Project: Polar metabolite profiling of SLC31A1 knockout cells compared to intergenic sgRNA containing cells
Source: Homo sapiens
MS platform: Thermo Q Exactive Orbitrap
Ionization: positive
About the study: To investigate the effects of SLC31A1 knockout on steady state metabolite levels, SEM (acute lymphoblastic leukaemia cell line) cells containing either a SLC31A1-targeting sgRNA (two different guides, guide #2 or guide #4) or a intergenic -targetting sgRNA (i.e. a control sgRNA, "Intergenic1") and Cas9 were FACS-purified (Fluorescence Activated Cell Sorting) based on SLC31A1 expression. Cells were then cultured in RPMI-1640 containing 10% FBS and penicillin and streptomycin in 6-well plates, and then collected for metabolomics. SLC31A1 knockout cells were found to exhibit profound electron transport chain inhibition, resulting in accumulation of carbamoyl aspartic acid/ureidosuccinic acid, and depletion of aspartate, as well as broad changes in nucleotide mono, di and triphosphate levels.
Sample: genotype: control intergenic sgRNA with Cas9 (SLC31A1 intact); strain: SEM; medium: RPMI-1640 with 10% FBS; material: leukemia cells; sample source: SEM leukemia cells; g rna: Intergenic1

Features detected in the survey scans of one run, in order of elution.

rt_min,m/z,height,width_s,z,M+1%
10.45,174.076,1.6e6,16,-,-
10.45,450.124,4.4e5,21,-,-
10.45,306.118,2.6e5,70,-,-
10.45,336.129,2.1e5,39,-,-
10.47,167.034,7.2e5,13,-,-
10.47,197.045,6.4e5,12,-,-
10.47,220.045,3.6e5,9,-,-
10.47,305.027,3.3e5,10,-,-
10.47,359.108,3.1e5,93,-,-
10.47,155.045,2.1e5,14,-,-
10.49,231.097,2.0e6,10,1,11
10.49,134.118,1.0e6,18,-,-
10.49,191.066,1.0e6,14,-,-
10.49,171.040,8.7e5,9,-,-
10.51,289.053,1.4e6,10,-,-
10.51,280.102,1.4e6,39,-,-
10.51,260.076,1.3e6,67,-,-
10.51,249.060,7.0e5,13,-,-
10.51,156.065,5.9e5,20,-,-
10.51,286.092,4.6e5,37,-,-
10.51,202.180,4.4e5,484,-,-
10.51,365.068,3.0e5,24,-,-
10.51,225.050,3.0e5,14,-,-
10.51,323.108,2.6e5,62,-,-
10.51,146.081,2.4e5,36,-,-
10.51,313.103,2.2e5,16,-,-
10.53,173.044,9.5e5,10,-,-
10.53,235.092,6.9e5,15,-,-
10.53,316.102,3.5e5,53,-,-
10.53,328.102,2.2e5,20,-,-
10.55,217.032,8.5e5,10,-,-
10.55,269.106,2.9e5,21,-,-
10.55,196.060,2.6e5,16,-,-
10.57,249.045,1.2e6,10,-,-
10.57,326.108,9.2e5,45,-,-
10.57,217.082,8.6e5,13,-,-
10.57,334.113,7.8e5,32,-,-
10.57,422.129,4.5e5,52,-,-
10.57,274.092,4.4e5,86,-,-
10.57,137.023,2.6e5,10,-,-
10.59,164.055,1.8e6,9,-,-
10.59,293.098,1.5e6,37,1,14
10.59,269.077,5.8e5,23,1,30
10.59,439.020,4.8e5,10,-,-
10.59,335.108,4.7e5,17,-,-
10.59,386.071,3.7e5,14,-,-
10.59,360.113,2.1e5,20,-,-
10.61,139.087,1.3e6,17,-,-
10.61,362.108,7.0e5,72,-,-
10.61,380.118,7.0e5,92,-,-
10.61,352.104,5.1e5,16,-,-
10.61,349.075,2.7e5,20,-,-
10.61,184.008,2.5e5,25,-,-
10.63,352.123,1.5e6,21,1,10
10.63,410.129,6.3e5,85,-,-
10.63,226.056,4.8e5,9,-,-
10.63,124.039,4.2e5,31,-,-
10.63,140.034,3.0e5,125,-,-
10.63,259.045,2.8e5,17,-,-
10.63,209.003,2.5e5,17,-,-
10.63,356.097,2.5e5,93,-,-
10.63,368.060,2.4e5,13,-,-
10.65,262.092,1.1e6,65,-,-
10.65,300.071,7.0e5,113,-,-
10.65,392.118,6.6e5,44,-,-
10.65,314.088,4.9e5,85,-,-
10.65,307.065,4.7e5,13,-,-
10.65,315.082,3.7e5,32,-,-
10.65,226.035,3.3e5,14,-,-
10.65,282.061,2.8e5,96,-,-
10.65,204.050,2.3e5,21,-,-
10.67,244.045,2.1e6,14,1,10
10.67,232.081,1.6e6,55,1,11
10.67,320.097,1.0e6,67,-,-
10.67,332.097,9.3e5,51,-,-
10.67,480.134,6.5e5,14,-,-
10.67,183.029,3.5e5,15,-,-
10.67,403.098,3.1e5,14,-,-
10.67,374.119,3.0e5,10,-,-
10.68,327.082,5.3e5,15,-,-
10.68,389.118,2.9e5,62,-,-
10.68,266.027,2.5e5,7,-,-
10.70,240.096,2.6e5,24,-,-
10.72,207.061,1.7e6,13,-,-
10.72,144.982,1.4e6,99,-,-
10.72,263.124,1.3e6,9,-,-
10.72,146.980,5.4e5,110,-,-
10.72,201.051,4.2e5,23,-,-
10.72,209.056,2.6e5,22,-,-
10.74,221.113,6.6e5,54,-,-
10.74,823.928,3.5e5,23,-,-
10.74,431.079,3.1e5,16,-,-
10.74,271.043,2.8e5,31,-,-
10.76,146.045,1.6e6,10,-,-
10.76,143.045,7.8e5,13,-,-
10.76,316.113,5.0e5,18,-,-
10.76,145.061,4.1e5,10,-,-
10.78,172.024,2.2e6,12,1,8
10.78,391.087,6.8e5,17,-,-
10.78,340.123,4.0e5,35,-,-
10.78,466.119,2.9e5,89,-,-
10.78,180.029,2.6e5,16,-,-
10.78,154.013,2.6e5,8,-,-
10.80,706.224,1.6e6,24,-,-
10.80,365.118,4.2e5,32,-,-
10.80,199.035,2.5e5,7,-,-
10.80,139.050,2.1e5,391,-,-
10.82,198.040,1.6e6,13,-,-
10.82,267.090,7.5e5,37,-,-
10.82,250.056,5.5e5,16,-,-
10.82,244.081,4.4e5,77,-,-
10.82,240.050,4.2e5,73,-,-
10.82,301.053,3.1e5,14,-,-
10.82,329.098,3.0e5,76,-,-
10.82,226.071,2.8e5,66,-,-
10.82,434.128,2.3e5,85,-,-
10.84,316.066,6.6e5,76,-,-
10.84,618.448,5.6e5,14,-,-
10.84,335.073,4.6e5,9,-,-
10.84,382.134,4.6e5,35,-,-
10.84,426.124,3.7e5,85,-,-
10.84,333.093,3.0e5,50,-,-
10.84,223.075,2.8e5,9,-,-
10.84,168.029,2.4e5,59,-,-
10.86,270.060,7.7e5,35,-,-
10.86,210.040,4.3e5,15,-,-
10.86,339.111,3.7e5,15,-,-
10.86,317.097,3.2e5,61,-,-
10.86,395.128,2.7e5,27,-,-
10.86,215.094,2.5e5,213,-,-
10.88,618.072,2.0e6,28,-,-
10.88,161.056,1.2e6,24,-,-
10.88,618.323,1.0e6,22,-,-
10.88,304.066,6.6e5,16,-,-
10.88,705.795,5.0e5,30,-,-
10.88,398.129,4.9e5,43,-,-
10.88,312.071,4.3e5,74,-,-
10.88,184.048,3.6e5,10,-,-
10.88,432.113,3.2e5,21,-,-
10.88,431.129,2.5e5,54,-,-
10.88,279.082,2.5e5,20,-,-
10.90,706.368,1.7e6,21,-,-
10.90,618.198,1.6e6,30,-,-
10.90,350.108,1.6e6,22,1,14
10.90,296.097,1.6e6,74,1,12
10.90,706.510,1.0e6,25,-,-
10.90,275.037,4.1e5,10,-,-
10.90,347.108,3.0e5,47,-,-
10.90,452.139,2.7e5,59,-,-
10.90,339.102,2.1e5,8,-,-
10.92,705.938,1.4e6,27,-,-
10.92,302.087,1.3e6,48,-,-
10.92,263.087,7.6e5,16,-,-
10.92,303.082,4.5e5,39,-,-
10.92,402.102,3.8e5,89,-,-
10.92,285.071,3.5e5,18,-,-
10.92,400.087,3.0e5,139,-,-
10.92,710.034,2.4e5,7,-,-
10.93,342.082,6.3e5,44,-,-
10.93,438.124,5.4e5,76,-,-
10.93,238.056,3.9e5,25,-,-
10.93,356.118,3.8e5,40,-,-
10.93,823.761,3.4e5,29,-,-
10.93,261.021,2.7e5,7,-,-
10.93,618.573,2.7e5,16,-,-
10.95,222.061,9.0e5,38,-,-
10.95,420.113,6.6e5,63,-,-
10.95,567.969,3.5e5,13,-,-
10.95,386.108,2.4e5,53,-,-
10.95,345.092,2.2e5,92,-,-
10.97,617.821,1.7e6,29,-,-
10.97,570.998,1.4e6,13,1,27
10.97,366.102,1.0e6,75,-,-
10.97,617.696,9.1e5,21,-,-
10.97,234.061,8.7e5,46,-,-
10.97,706.797,3.3e5,17,-,-
10.99,318.093,1.1e6,13,-,-
10.99,348.070,6.3e5,21,1,32
10.99,363.102,4.5e5,20,-,-
10.99,344.097,3.9e5,107,-,-
11.01,412.108,1.0e6,16,-,-
11.01,203.055,6.1e5,37,-,-
11.01,192.050,6.0e5,22,-,-
11.01,706.654,5.1e5,30,-,-
11.01,212.085,4.5e5,57,-,-
11.01,823.427,4.4e5,12,-,-
11.01,377.071,4.3e5,20,-,-
11.03,706.081,1.6e6,32,-,-
11.03,173.044,7.5e5,17,-,-
11.03,428.036,6.4e5,15,-,-
11.03,351.102,4.8e5,25,-,-
11.03,113.023,3.2e5,18,-,-
11.03,331.065,2.9e5,50,-,-
11.03,137.023,2.6e5,37,-,-
11.05,188.176,1.3e6,54,-,-
11.05,206.102,2.3e5,60,-,-
11.09,265.103,1.7e6,14,1,10
11.09,417.064,3.0e5,24,-,-
11.09,170.081,2.4e5,30,-,-
11.11,249.060,2.2e6,10,1,12
11.11,337.171,1.1e6,12,-,-
11.11,823.594,6.2e5,5,-,-
11.11,259.045,3.9e5,25,-,-
11.11,317.048,3.8e5,22,-,-
11.11,197.045,3.1e5,17,-,-
11.11,195.029,3.0e5,18,-,-
11.11,460.108,2.8e5,62,-,-
11.11,468.134,2.6e5,80,-,-
11.11,271.043,2.5e5,15,-,-
11.11,175.071,2.2e5,14,-,-
11.13,277.055,2.0e6,12,1,16
11.13,247.093,1.5e6,28,1,12
11.13,312.092,1.4e6,16,-,-
11.13,201.039,1.3e6,16,-,-
11.13,231.050,1.2e6,18,-,-
11.13,185.044,1.2e6,16,-,-
11.13,155.034,8.0e5,20,-,-
11.13,213.039,7.4e5,13,-,-
11.13,351.032,6.7e5,13,-,-
11.13,406.097,5.6e5,68,-,-
11.13,737.993,4.6e5,13,-,-
11.13,139.039,3.6e5,23,-,-
11.13,337.124,2.9e5,21,-,-
11.13,326.087,2.3e5,88,-,-
11.13,326.072,2.1e5,13,-,-
11.13,208.070,2.1e5,12,-,-
11.15,282.082,1.6e6,22,1,11
11.15,295.065,1.5e6,12,-,-
11.15,214.035,9.0e5,14,-,-
11.15,167.034,5.8e5,31,-,-
11.15,372.092,5.4e5,62,-,-
11.15,265.055,4.6e5,12,-,-
11.15,381.113,4.3e5,22,-,-
11.15,125.023,3.6e5,18,-,-
11.15,241.032,3.6e5,18,-,-
11.15,513.095,2.3e5,13,-,-
11.15,518.135,2.2e5,6,-,-
11.17,274.056,1.8e6,13,-,-
11.17,141.018,1.6e6,12,-,-
11.17,171.040,1.3e6,10,-,-
11.17,319.063,8.5e5,29,-,-
11.17,584.088,6.0e5,12,-,-
11.17,260.037,4.0e5,12,-,-
11.17,153.029,3.6e5,8,-,-
11.17,153.018,3.4e5,14,-,-
11.17,416.082,3.3e5,22,-,-
11.17,125.035,2.7e5,8,-,-
11.17,127.039,2.7e5,23,-,-
11.17,392.081,2.6e5,67,-,-
11.17,440.140,2.5e5,107,-,-
11.18,405.009,1.4e6,13,-,-
11.18,279.071,7.4e5,15,-,-
11.18,360.092,7.3e5,90,-,-
11.18,408.113,6.8e5,74,-,-
11.18,231.061,6.3e5,28,-,-
11.18,204.050,4.1e5,17,-,-
11.18,171.029,4.0e5,14,-,-
11.18,422.035,3.7e5,13,-,-
11.18,342.102,3.6e5,40,-,-
11.18,339.102,2.9e5,12,-,-
11.18,297.071,2.3e5,68,-,-
11.20,294.082,1.8e6,31,1,13
11.20,160.060,1.6e6,16,-,-
11.20,305.048,7.8e5,12,-,-
11.20,250.056,7.7e5,10,-,-
11.20,378.102,7.5e5,74,-,-
11.20,300.092,4.5e5,12,-,-
11.22,398.071,7.2e5,16,-,-
11.22,334.076,7.1e5,72,-,-
11.22,291.082,6.5e5,20,-,-
11.22,442.063,5.0e5,13,-,-
11.22,220.045,2.7e5,42,-,-
11.22,339.082,2.2e5,20,-,-
11.22,490.119,2.2e5,77,-,-
11.24,226.056,1.9e6,12,-,-
11.24,276.071,1.1e6,69,-,-
11.24,328.087,4.7e5,31,-,-
11.24,301.066,3.8e5,12,-,-
11.24,268.066,2.9e5,9,-,-
11.24,246.985,2.3e5,21,-,-
11.26,348.092,7.5e5,97,-,-
11.26,292.066,5.2e5,60,-,-
11.26,118.050,2.1e5,16,-,-
11.28,149.023,1.2e6,472,-,-
11.28,291.130,9.1e5,10,-,-
11.28,357.092,8.1e5,15,1,24
11.28,396.113,6.8e5,87,-,-
11.28,424.108,4.4e5,70,-,-
11.28,414.102,2.4e5,98,-,-
11.30,306.082,1.3e6,52,-,-
11.30,289.053,8.5e5,12,-,-
11.30,388.087,5.8e5,68,-,-
11.30,299.037,5.4e5,10,-,-
11.30,374.071,2.7e5,93,-,-
11.30,387.103,2.4e5,82,-,-
11.32,352.087,7.5e5,71,-,-
11.32,211.108,6.6e5,44,-,-
11.32,95.060,4.9e5,24,-,-
11.32,321.092,3.6e5,53,-,-
11.32,454.119,2.6e5,70,-,-
11.32,710.792,2.3e5,20,-,-
11.34,237.051,4.7e5,12,-,-
11.34,174.040,2.4e5,67,-,-
11.34,382.077,2.2e5,31,-,-
11.36,710.363,1.9e6,31,-,-
11.36,621.192,1.5e6,28,2,62
11.36,280.066,1.3e6,16,-,-
11.36,621.066,6.0e5,29,-,-
11.36,828.756,3.5e5,22,-,-
11.36,328.066,3.4e5,124,-,-
11.36,319.113,2.9e5,13,-,-
11.36,291.071,2.1e5,8,-,-
11.38,447.124,5.7e5,15,-,-
11.38,188.055,5.1e5,29,-,-
11.38,333.043,4.3e5,20,-,-
11.38,88.039,3.5e5,10,-,-
11.38,207.040,2.6e5,24,-,-
11.38,141.066,2.5e5,17,-,-
11.40,621.442,1.8e6,32,-,-
11.40,199.032,7.2e5,9,-,-
11.40,277.066,5.6e5,15,-,-
11.40,359.070,5.3e5,12,-,-
11.40,255.061,5.1e5,17,-,-
11.40,159.040,4.7e5,9,-,-
11.40,247.056,3.8e5,13,-,-
11.40,993.303,2.9e5,16,-,-
11.40,302.049,2.9e5,46,-,-
11.40,442.119,2.9e5,39,-,-
11.42,709.647,1.4e6,28,1,45
11.42,827.921,1.3e6,13,3,121
11.42,710.506,1.2e6,32,-,-
11.42,125.071,1.1e6,28,-,-
11.42,621.818,5.5e5,23,-,-
11.42,621.944,3.3e5,22,-,-
11.42,414.124,3.1e5,60,-,-
11.42,993.905,2.5e5,13,-,-
11.43,828.422,1.2e6,28,-,-
11.43,283.056,5.8e5,15,-,-
11.43,827.754,4.8e5,23,-,-
11.43,175.144,3.0e5,12,-,-
11.43,419.080,2.2e5,22,-,-
11.45,327.080,1.3e6,9,-,-
11.45,621.568,1.3e6,35,-,-
11.45,287.087,3.3e5,20,-,-
11.45,383.217,2.6e5,278,-,-
11.45,347.059,2.3e5,31,-,-
11.45,343.054,2.3e5,8,-,-
11.47,434.105,6.9e5,10,-,-
11.47,243.050,6.0e5,15,-,-
11.47,249.071,4.9e5,12,-,-
11.47,325.076,3.6e5,14,-,-
11.49,621.317,1.9e6,31,-,-
11.49,365.069,1.7e6,10,1,12
11.49,360.113,1.7e6,13,1,11
11.49,828.088,1.6e6,27,-,-
11.49,203.150,1.3e6,17,-,-
11.49,390.102,7.2e5,70,-,-
11.49,381.042,5.1e5,10,-,-
11.49,993.705,3.8e5,17,-,-
11.49,298.055,3.0e5,84,-,-
11.49,261.061,2.7e5,23,-,-
11.49,164.092,2.2e5,34,-,-
11.49,157.170,2.1e5,80,-,-
11.51,307.066,1.4e6,12,1,13
11.51,358.076,4.4e5,110,-,-
11.51,436.108,3.7e5,96,-,-
11.51,430.097,2.7e5,91,-,-
11.51,181.008,2.6e5,38,-,-
11.53,277.103,1.3e6,9,-,-
11.53,192.050,8.2e5,10,-,-
11.55,267.061,1.2e6,12,-,-
11.55,448.108,2.8e5,102,-,-
11.55,484.276,2.5e5,14,-,-
11.57,290.087,1.4e6,16,1,12
11.57,213.050,4.7e5,17,-,-
11.57,344.060,3.0e5,45,-,-
11.57,370.076,2.7e5,145,-,-
11.59,298.076,5.4e5,10,-,-
11.59,265.055,2.5e5,12,-,-
11.59,331.077,2.5e5,22,-,-
11.59,993.505,2.5e5,34,-,-
11.59,217.046,2.5e5,13,-,-
11.61,186.040,1.3e6,128,-,-
11.61,181.061,3.1e5,70,-,-
11.61,478.119,2.2e5,96,-,-
11.63,286.055,5.6e5,76,-,-
11.63,256.045,4.6e5,58,-,-
11.63,418.097,3.7e5,98,-,-
11.63,354.082,3.6e5,22,-,-
11.63,356.060,3.0e5,17,-,-
11.63,384.092,2.4e5,105,-,-
11.63,184.070,2.3e5,8,-,-
11.63,358.097,2.3e5,15,-,-
11.63,168.029,2.3e5,16,-,-
11.63,184.024,2.3e5,13,-,-
11.65,411.124,1.0e6,14,1,17
11.65,370.097,3.8e5,23,-,-
11.65,156.029,3.3e5,105,-,-
11.65,746.097,2.3e5,13,-,-
11.67,288.071,2.2e6,20,1,12
